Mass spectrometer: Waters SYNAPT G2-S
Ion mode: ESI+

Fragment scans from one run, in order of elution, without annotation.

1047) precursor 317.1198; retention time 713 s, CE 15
ProductMz: 130.969; 171.868; 183.099; 184.895; 186.075; 196.037; 206.006; 251.152; 277.157; 290.128; 299.096; 317.121
norm. int.: 24; 24; 18; 13; 31; 14; 13; 13; 23; 13; 14; 100

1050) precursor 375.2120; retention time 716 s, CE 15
ProductMz: 125.070; 127.939; 138.954; 142.945; 169.891; 209.126; 295.153; 302.045; 304.113; 305.954; 306.023; 308.874; 354.741; 375.210
norm. int.: 80; 60; 60; 80; 56; 54; 71; 97; 83; 80; 97; 49; 91; 100

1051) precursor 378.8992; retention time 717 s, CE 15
ProductMz: 184.820; 195.090; 195.115; 235.119; 275.064; 297.016; 354.305
norm. int.: 88; 82; 100; 88; 41; 53; 56

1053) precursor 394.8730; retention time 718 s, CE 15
ProductMz: 123.116; 135.002; 231.975; 248.121; 261.742; 274.790; 297.178; 309.712; 312.210; 357.145; 357.660; 378.239; 381.729; 381.854
norm. int.: 31; 25; 41; 32; 43; 29; 29; 46; 50; 26; 100; 32; 28; 31

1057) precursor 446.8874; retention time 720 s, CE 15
ProductMz: 106.950; 127.086; 135.003; 234.835; 242.924; 246.144; 252.888; 264.967; 270.246; 315.794; 371.372
norm. int.: 100; 36; 52; 61; 75; 34; 43; 34; 34; 41; 70

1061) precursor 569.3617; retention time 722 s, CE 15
ProductMz: 112.892; 127.931; 128.860; 252.195; 330.891; 417.376; 455.012; 455.135; 464.026; 466.331; 487.122; 507.058; 547.389; 569.361
norm. int.: 4; 5; 7; 7; 6; 4; 4; 4; 5; 5; 4; 4; 7; 100

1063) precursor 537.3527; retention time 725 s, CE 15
ProductMz: 112.893; 147.069; 182.055; 192.103; 266.837; 278.290; 279.155; 281.044; 281.053; 282.050; 326.963; 339.130; 354.161; 446.086
norm. int.: 43; 68; 75; 43; 100; 84; 50; 35; 70; 36; 52; 39; 68; 55

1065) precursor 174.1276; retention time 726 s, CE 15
ProductMz: 106.065; 108.082; 109.013; 115.057; 118.064; 132.080; 133.077; 134.108; 148.101; 158.094; 159.093; 172.109
norm. int.: 67; 100; 36; 43; 67; 76; 60; 79; 48; 48; 81; 57

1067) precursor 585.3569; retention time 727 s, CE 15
ProductMz: 141.896; 149.917; 306.335; 323.656; 381.191; 386.669; 416.511; 422.678; 427.137; 453.986; 474.726; 567.140; 578.218; 585.358
norm. int.: 26; 40; 35; 24; 31; 25; 33; 29; 28; 34; 32; 35; 30; 100

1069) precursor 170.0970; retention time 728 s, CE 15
ProductMz: 110.078; 127.056; 130.969; 141.057; 143.085; 144.084; 153.068; 156.083; 157.088; 160.101; 167.075; 170.094
norm. int.: 44; 48; 45; 52; 52; 50; 77; 52; 38; 72; 52; 100

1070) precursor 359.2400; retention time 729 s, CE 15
ProductMz: 119.088; 137.102; 158.028; 229.134; 258.149; 264.125; 313.204; 316.142; 359.241
norm. int.: 5; 13; 8; 5; 6; 6; 4; 8; 100

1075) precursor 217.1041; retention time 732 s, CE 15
ProductMz: 106.066; 109.076; 110.065; 142.067; 143.066; 145.083; 159.107; 161.108; 168.073; 176.094; 176.144; 177.049; 182.082; 208.047
norm. int.: 83; 67; 100; 80; 94; 42; 81; 75; 61; 42; 53; 42; 53; 39

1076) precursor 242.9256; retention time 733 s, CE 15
ProductMz: 129.055; 136.088; 144.083; 146.071; 148.087; 165.114; 186.105; 213.111; 215.128; 217.148; 226.147
norm. int.: 44; 100; 25; 49; 32; 25; 44; 39; 24; 56; 47

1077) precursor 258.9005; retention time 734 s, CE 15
ProductMz: 122.929; 123.082; 130.065; 149.086; 175.105; 200.146; 202.159; 214.130; 215.132; 220.106; 232.124; 233.106
norm. int.: 28; 28; 42; 47; 32; 28; 36; 100; 36; 26; 38; 79

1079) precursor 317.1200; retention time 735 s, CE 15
ProductMz: 101.922; 123.923; 187.962; 246.001; 253.984; 274.001; 275.116; 279.944; 287.774; 292.926; 303.211; 304.357; 312.203; 317.121
norm. int.: 28; 25; 26; 48; 27; 25; 29; 51; 30; 27; 25; 25; 25; 100

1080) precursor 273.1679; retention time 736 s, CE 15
ProductMz: 103.054; 105.035; 120.943; 136.087; 149.102; 159.069; 170.097; 179.036; 188.093; 196.034; 207.260; 216.893; 270.745; 273.167
norm. int.: 35; 27; 44; 33; 29; 53; 33; 31; 25; 48; 25; 24; 25; 100

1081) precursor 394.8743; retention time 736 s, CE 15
ProductMz: 111.045; 136.901; 176.026; 213.014; 217.163; 256.940; 265.035; 270.909; 291.828; 308.017; 309.690; 326.154; 357.151; 369.235
norm. int.: 36; 55; 36; 48; 38; 36; 50; 38; 69; 33; 100; 60; 33; 45

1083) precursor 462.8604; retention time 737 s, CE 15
ProductMz: 106.950; 122.924; 122.929; 122.956; 186.917; 192.911; 203.030; 245.022; 274.920
norm. int.: 14; 100; 16; 16; 48; 16; 43; 21; 28

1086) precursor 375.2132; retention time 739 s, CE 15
ProductMz: 132.152; 151.126; 189.049; 232.785; 244.879; 251.108; 255.232; 299.789; 303.338; 316.263; 328.796; 349.691; 357.100; 375.215
norm. int.: 56; 35; 29; 29; 50; 56; 52; 42; 52; 50; 65; 100; 31; 35

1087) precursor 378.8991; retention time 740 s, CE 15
ProductMz: 123.082; 182.082; 216.180; 250.166; 267.196; 296.802; 319.104; 322.254; 335.164; 363.178; 364.124; 365.019; 367.184
norm. int.: 64; 87; 48; 48; 45; 48; 84; 48; 100; 45; 58; 68; 64

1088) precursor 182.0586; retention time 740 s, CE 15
ProductMz: 124.098; 142.055; 155.066; 169.089
norm. int.: 74; 100; 61; 55

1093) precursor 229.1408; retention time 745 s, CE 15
ProductMz: 106.065; 140.091; 141.073; 144.123; 146.094; 158.094; 164.111; 171.105; 174.099; 176.118; 186.099; 190.162; 213.121; 229.138
norm. int.: 83; 100; 95; 62; 54; 70; 54; 51; 43; 65; 76; 84; 51; 78

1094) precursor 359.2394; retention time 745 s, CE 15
ProductMz: 113.951; 172.112; 188.999; 224.032; 227.024; 245.212; 255.239; 261.771; 314.818; 315.144; 341.360; 345.235; 346.955; 359.239
norm. int.: 11; 5; 13; 7; 7; 7; 5; 7; 8; 9; 7; 20; 10; 100

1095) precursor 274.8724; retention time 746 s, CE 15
ProductMz: 110.034; 144.080; 147.089; 149.030; 152.062; 177.078; 177.146; 183.029; 191.112; 201.045; 229.108; 231.127; 257.146; 262.745
norm. int.: 7; 15; 8; 10; 13; 12; 10; 11; 14; 100; 13; 25; 34; 7

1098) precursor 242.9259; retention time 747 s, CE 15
ProductMz: 106.068; 120.084; 122.069; 124.087; 130.065; 146.069; 161.083; 169.894; 185.018; 212.237; 213.003; 214.093; 216.060; 234.863
norm. int.: 71; 41; 38; 58; 62; 40; 100; 44; 42; 65; 48; 52; 54; 52

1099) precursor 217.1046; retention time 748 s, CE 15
ProductMz: 109.011; 132.078; 133.078; 135.016; 144.962; 148.076; 157.064; 157.088; 175.097; 175.107; 176.121; 199.949
norm. int.: 35; 38; 48; 70; 45; 70; 58; 45; 45; 38; 100; 45

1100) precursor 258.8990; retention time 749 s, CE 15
ProductMz: 119.062; 126.103; 148.087; 157.089; 158.092; 159.094; 160.085; 174.104; 188.141; 196.114; 203.119; 220.141; 240.152; 245.183
norm. int.: 33; 40; 48; 35; 48; 28; 50; 100; 43; 32; 63; 63; 33; 33

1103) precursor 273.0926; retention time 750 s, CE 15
ProductMz: 122.085; 129.096; 138.955; 152.858; 155.802; 162.095; 183.095; 192.183; 198.247; 217.969; 242.011; 248.140; 249.048; 256.750
norm. int.: 53; 77; 53; 51; 81; 60; 49; 61; 49; 63; 61; 100; 51; 51

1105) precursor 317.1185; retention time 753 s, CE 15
ProductMz: 120.082; 120.089; 121.075; 141.106; 200.116; 210.097; 250.137; 317.120
norm. int.: 39; 54; 25; 33; 35; 28; 33; 100

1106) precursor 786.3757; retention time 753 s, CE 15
ProductMz: 112.892; 114.892; 174.939; 197.060; 262.947; 382.912; 415.160; 437.523; 448.383; 468.809; 719.791; 728.396; 739.064; 749.437
norm. int.: 84; 60; 95; 53; 49; 40; 44; 64; 67; 100; 53; 76; 51; 73

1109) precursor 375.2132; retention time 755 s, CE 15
ProductMz: 131.035; 139.068; 244.775; 252.853; 260.826; 286.954; 292.209; 292.816; 302.826; 314.062; 334.166; 339.405; 341.335; 344.147
norm. int.: 40; 36; 100; 39; 38; 34; 34; 37; 62; 34; 46; 41; 50; 43

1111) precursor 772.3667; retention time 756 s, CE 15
ProductMz: 180.992; 242.924; 266.842; 308.867; 312.098; 320.139; 334.841; 351.870; 410.850; 454.802; 613.127; 654.314; 723.709; 772.356
norm. int.: 22; 14; 13; 14; 32; 13; 22; 16; 16; 18; 22; 16; 19; 100

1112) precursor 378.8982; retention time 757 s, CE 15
ProductMz: 109.101; 226.913; 247.296; 251.158; 281.164; 286.239; 324.983; 339.153; 352.725
norm. int.: 50; 51; 56; 44; 83; 63; 100; 49; 34

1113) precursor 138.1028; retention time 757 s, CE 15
ProductMz: 122.091; 123.077
norm. int.: 92; 100

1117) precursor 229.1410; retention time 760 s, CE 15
ProductMz: 120.084; 133.102; 134.071; 144.080; 148.076; 148.085; 149.083; 155.063; 173.097; 174.125; 182.039; 200.117; 213.138; 229.141
norm. int.: 36; 54; 43; 40; 30; 75; 51; 32; 56; 80; 33; 45; 64; 100

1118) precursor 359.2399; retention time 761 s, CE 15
ProductMz: 107.986; 119.910; 182.096; 185.114; 212.138; 268.296; 296.916; 304.161; 313.195; 316.146; 326.968; 333.173; 359.238
norm. int.: 3; 5; 3; 7; 5; 8; 6; 4; 5; 5; 14; 7; 100

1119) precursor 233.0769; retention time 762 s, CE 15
ProductMz: 122.063; 122.083; 124.888; 136.062; 142.067; 148.113; 150.090; 151.070; 174.127; 176.112; 177.109; 191.118; 192.150; 215.135
norm. int.: 100; 40; 52; 40; 55; 38; 43; 60; 83; 45; 58; 40; 70; 70

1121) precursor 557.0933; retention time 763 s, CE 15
ProductMz: 159.950; 182.057; 189.159; 350.401; 356.014; 374.229; 381.937; 392.120; 406.932; 441.496; 477.187; 522.325; 553.939; 557.095
norm. int.: 6; 6; 5; 9; 7; 7; 5; 5; 6; 5; 5; 6; 5; 100

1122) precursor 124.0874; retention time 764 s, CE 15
ProductMz: 106.067; 119.814; 124.089
norm. int.: 21; 28; 100

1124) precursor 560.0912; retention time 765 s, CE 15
ProductMz: 106.951; 122.928; 293.940; 357.777; 385.070; 405.157; 406.302; 417.943; 451.234; 520.016; 520.251; 521.387; 523.275; 540.919
norm. int.: 100; 39; 38; 30; 29; 39; 85; 35; 27; 29; 27; 30; 52; 27

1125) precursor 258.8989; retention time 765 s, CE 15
ProductMz: 124.145; 138.068; 145.106; 146.079; 160.112; 200.120; 217.141; 231.098
norm. int.: 48; 45; 38; 38; 38; 100; 88; 38

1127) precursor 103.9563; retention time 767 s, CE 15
ProductMz: 100.557
norm. int.: 100

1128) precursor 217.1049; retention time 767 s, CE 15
ProductMz: 107.072; 116.050; 118.067; 125.074; 132.081; 134.156; 139.939; 160.114; 161.100; 162.126; 164.825; 165.792; 201.088; 202.118
norm. int.: 89; 52; 55; 68; 57; 73; 55; 59; 100; 55; 57; 64; 86; 52

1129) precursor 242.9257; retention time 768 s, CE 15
ProductMz: 105.072; 124.088; 139.087; 143.077; 146.086; 148.093; 156.071; 170.077; 174.104; 185.109; 208.927; 214.154; 226.082; 237.111
norm. int.: 39; 100; 27; 38; 41; 28; 43; 22; 55; 77; 22; 22; 25; 26

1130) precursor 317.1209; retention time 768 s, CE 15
ProductMz: 130.066; 136.079; 150.102; 163.021; 174.088; 216.110; 236.105; 262.224; 276.042; 317.121
norm. int.: 15; 16; 21; 19; 37; 29; 15; 47; 17; 100

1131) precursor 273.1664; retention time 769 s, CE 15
ProductMz: 107.060; 123.080; 124.921; 172.110; 190.098; 192.174; 196.032; 201.045; 259.158; 273.168
norm. int.: 16; 14; 11; 19; 10; 17; 14; 12; 24; 100

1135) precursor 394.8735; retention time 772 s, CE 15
ProductMz: 106.947; 141.985; 181.878; 186.917; 231.888; 297.159; 314.074; 322.252; 329.207; 338.236; 340.159; 368.140; 376.172
norm. int.: 28; 29; 29; 31; 100; 66; 43; 36; 59; 67; 33; 33; 48

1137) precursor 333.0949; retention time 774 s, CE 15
ProductMz: 152.117; 159.120; 195.100; 203.166; 210.110; 232.064; 249.038; 261.112; 276.140; 305.170; 306.193; 308.068
norm. int.: 72; 42; 100; 32; 55; 32; 43; 55; 51; 51; 70; 70

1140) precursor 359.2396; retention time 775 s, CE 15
ProductMz: 104.975; 150.851; 203.807; 215.104; 244.109; 296.295; 301.098; 308.187; 312.742; 321.794; 334.192; 337.171; 355.780; 359.239
norm. int.: 9; 6; 6; 7; 9; 15; 7; 8; 6; 6; 6; 7; 8; 100

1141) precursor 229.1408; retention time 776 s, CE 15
ProductMz: 106.061; 123.092; 124.085; 132.069; 137.124; 149.085; 156.013; 159.091; 174.106; 176.124; 184.095; 185.108; 215.103; 229.137
norm. int.: 21; 25; 30; 27; 42; 100; 65; 23; 41; 31; 31; 30; 23; 49

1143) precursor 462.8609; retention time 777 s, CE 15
ProductMz: 106.950; 106.954; 158.964; 246.914; 253.003; 266.762; 268.922; 282.947; 303.030; 306.002; 357.144; 397.256; 435.040; 450.729
norm. int.: 88; 29; 66; 54; 54; 63; 51; 57; 43; 40; 63; 74; 100; 43

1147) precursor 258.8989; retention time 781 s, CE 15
ProductMz: 147.092; 149.083; 159.095; 175.119; 177.105; 184.098; 200.095; 203.119; 207.106; 216.169; 218.116; 218.131
norm. int.: 100; 55; 45; 60; 70; 67; 73; 45; 48; 73; 55; 58

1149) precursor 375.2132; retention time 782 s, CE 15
ProductMz: 170.174; 209.129; 212.117; 287.119; 293.764; 295.187; 311.068; 314.101; 331.172; 334.280; 375.215
norm. int.: 37; 78; 69; 37; 47; 37; 29; 29; 39; 51; 100

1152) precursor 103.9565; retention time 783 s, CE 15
ProductMz: 100.992
norm. int.: 100

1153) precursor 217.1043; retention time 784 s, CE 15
ProductMz: 128.059; 130.064; 147.082; 148.086; 157.077; 161.067; 164.039; 174.099; 175.110; 183.091; 186.079; 201.116; 202.075; 202.128
norm. int.: 56; 47; 47; 47; 51; 47; 77; 60; 100; 44; 62; 44; 53; 44

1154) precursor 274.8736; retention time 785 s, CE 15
ProductMz: 137.061; 161.070; 163.952; 173.053; 174.128; 182.093; 200.859; 201.047; 201.195; 202.082; 219.094; 223.100; 240.094; 261.055
norm. int.: 11; 12; 10; 27; 25; 20; 11; 100; 10; 15; 24; 17; 12; 19

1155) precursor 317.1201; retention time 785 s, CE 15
ProductMz: 132.965; 147.083; 156.058; 177.095; 181.011; 200.093; 204.079; 226.163; 261.302; 273.094; 274.103; 276.956; 317.118
norm. int.: 15; 22; 22; 10; 38; 13; 18; 23; 13; 13; 11; 16; 100

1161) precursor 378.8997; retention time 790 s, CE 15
ProductMz: 125.072; 186.126; 200.215; 212.138; 219.163; 236.089; 243.137; 286.103; 319.171; 335.183
norm. int.: 63; 46; 97; 100; 57; 51; 94; 69; 54; 63

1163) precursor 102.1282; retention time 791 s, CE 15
ProductMz: 100.750; 101.963; 102.130
norm. int.: 47; 86; 100

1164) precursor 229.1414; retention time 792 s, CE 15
ProductMz: 105.046; 142.088; 144.940; 145.072; 150.072; 157.075; 162.110; 174.105; 174.130; 189.116; 196.084; 205.175; 211.058; 229.142
norm. int.: 41; 34; 69; 49; 41; 40; 40; 34; 53; 33; 43; 32; 46; 100
